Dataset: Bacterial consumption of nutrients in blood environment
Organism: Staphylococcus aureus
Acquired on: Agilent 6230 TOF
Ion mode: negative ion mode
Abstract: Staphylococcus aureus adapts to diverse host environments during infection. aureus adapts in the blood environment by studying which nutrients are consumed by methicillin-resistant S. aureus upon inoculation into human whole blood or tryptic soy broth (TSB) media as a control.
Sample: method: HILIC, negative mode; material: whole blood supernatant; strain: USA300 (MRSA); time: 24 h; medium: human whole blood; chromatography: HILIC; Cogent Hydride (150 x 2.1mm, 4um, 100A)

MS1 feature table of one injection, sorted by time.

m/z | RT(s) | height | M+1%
1178.124 | 325 | 6.8e3 | -
704.335 | 331 | 1.4e4 | 35
908.297 | 331 | 8.8e3 | -
1044.271 | 331 | 8.7e3 | 53
568.361 | 332 | 1.7e4 | 39
772.322 | 332 | 1.2e4 | 44
1180.245 | 332 | 8.1e3 | 48
250.964 | 332 | 7.0e3 | -
636.348 | 333 | 1.4e4 | 41
840.311 | 333 | 1.1e4 | 41
976.283 | 333 | 7.9e3 | 48
1112.258 | 333 | 7.8e3 | 48
240.086 | 333 | 6.7e3 | -
111.860 | 334 | 7.2e3 | -
454.927 | 336 | 6.2e3 | -
770.308 | 336 | 5.8e3 | -
634.333 | 337 | 7.5e3 | -
1038.005 | 337 | 7.4e3 | -
566.345 | 338 | 9.5e3 | 41
702.319 | 338 | 6.6e3 | -
86.986 | 339 | 1.1e4 | -
237.085 | 341 | 1.4e4 | -
700.305 | 341 | 6.2e3 | 43
768.296 | 341 | 6.0e3 | -
632.317 | 342 | 7.6e3 | -
564.329 | 343 | 1.1e4 | 33
1108.510 | 343 | 9.1e3 | -
206.960 | 343 | 6.0e3 | -
623.411 | 343 | 5.8e3 | -
1074.517 | 344 | 8.7e3 | -
248.039 | 344 | 8.6e3 | -
1035.804 | 344 | 7.3e3 | -
1040.523 | 344 | 7.2e3 | -
182.986 | 344 | 7.2e3 | -
98.971 | 345 | 3.1e4 | -
215.020 | 345 | 8.9e3 | -
744.291 | 346 | 3.0e4 | 33
880.266 | 346 | 2.2e4 | -
339.231 | 346 | 2.1e4 | 33
948.253 | 346 | 2.1e4 | 35
1016.239 | 346 | 1.9e4 | 43
210.967 | 346 | 1.0e4 | -
1006.530 | 346 | 8.1e3 | 69
1084.228 | 347 | 1.7e4 | 45
218.943 | 347 | 1.6e4 | -
212.964 | 347 | 1.5e4 | -
279.069 | 347 | 7.8e3 | -
972.537 | 347 | 7.1e3 | -
129.974 | 348 | 2.5e4 | -
812.278 | 348 | 2.5e4 | 39
1152.215 | 348 | 1.8e4 | 43
240.086 | 348 | 7.2e3 | -
881.270 | 349 | 9.0e3 | -
1142.504 | 349 | 8.2e3 | 71
1176.498 | 350 | 7.5e3 | -
197.961 | 351 | 1.3e4 | -
181.976 | 352 | 1.4e4 | -
136.983 | 352 | 1.0e4 | -
111.865 | 352 | 7.9e3 | -
386.939 | 354 | 6.2e3 | -
691.381 | 360 | 1.0e4 | -
1019.484 | 360 | 5.8e3 | -
745.866 | 361 | 6.4e3 | -
351.059 | 361 | 6.0e3 | -
1037.997 | 362 | 8.0e3 | -
522.913 | 362 | 7.2e3 | -
1128.783 | 362 | 6.0e3 | -
1025.802 | 363 | 1.0e4 | -
753.852 | 363 | 9.7e3 | -
685.864 | 363 | 9.3e3 | -
198.013 | 363 | 7.7e3 | -
182.989 | 364 | 5.9e3 | -
385.937 | 365 | 1.4e4 | -
759.368 | 365 | 1.1e4 | -
1119.781 | 366 | 8.0e3 | -
136.987 | 366 | 6.9e3 | -
1167.793 | 366 | 5.8e3 | -
963.329 | 367 | 9.5e3 | -
861.348 | 367 | 9.5e3 | -
949.828 | 367 | 7.5e3 | -
713.472 | 368 | 3.3e4 | 46
1065.920 | 368 | 1.4e4 | 45
740.491 | 368 | 9.5e3 | 47
1087.472 | 368 | 5.9e3 | -
1161.781 | 369 | 8.7e3 | -
580.866 | 369 | 6.3e3 | -
1051.809 | 370 | 8.0e3 | -
821.839 | 372 | 1.0e4 | -
997.321 | 372 | 9.4e3 | -
1153.790 | 372 | 8.4e3 | -
623.412 | 372 | 6.7e3 | -
1127.783 | 373 | 9.3e3 | -
711.873 | 373 | 7.3e3 | -
1094.789 | 373 | 5.9e3 | -
1195.770 | 374 | 8.4e3 | 55
1085.801 | 374 | 7.7e3 | 39
779.860 | 374 | 7.2e3 | -
1162.780 | 374 | 6.6e3 | -
719.857 | 375 | 1.1e4 | -
521.912 | 377 | 1.8e4 | -
